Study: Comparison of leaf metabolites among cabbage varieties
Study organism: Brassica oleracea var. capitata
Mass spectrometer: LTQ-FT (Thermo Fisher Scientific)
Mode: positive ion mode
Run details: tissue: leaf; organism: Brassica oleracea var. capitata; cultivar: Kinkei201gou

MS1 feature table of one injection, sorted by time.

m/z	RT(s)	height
702.506	2188	2.4e4
449.266	2188	2.1e4
224.185	2188	1.2e4
380.041	2188	1.0e4
1123.749	2188	8.9e3
812.420	2188	7.6e3
766.205	2190	2.6e4
726.507	2190	2.3e4
712.499	2190	1.4e4
541.614	2190	1.2e4
764.170	2190	1.2e4
728.522	2190	1.0e4
266.231	2191	3.6e4
1123.717	2191	1.7e4
378.018	2191	1.1e4
997.460	2193	1.9e4
476.277	2196	4.8e4
294.112	2196	4.5e4
487.290	2196	4.2e4
309.997	2198	2.7e4
1124.600	2198	2.0e4
505.178	2199	5.0e4
959.542	2199	3.9e4
726.325	2199	3.0e4
1126.686	2199	2.1e4
1101.617	2199	1.7e4
1495.808	2201	3.9e4
308.000	2201	3.1e4
469.340	2201	1.5e4
861.359	2202	5.0e4
381.035	2208	3.7e4
470.357	2209	3.4e4
266.232	2213	5.4e4
1118.763	2213	8.2e3
579.364	2214	1.1e4
381.035	2216	3.6e4
1119.660	2216	1.1e4
811.900	2216	9.2e3
315.093	2218	2.1e4
518.307	2218	1.8e4
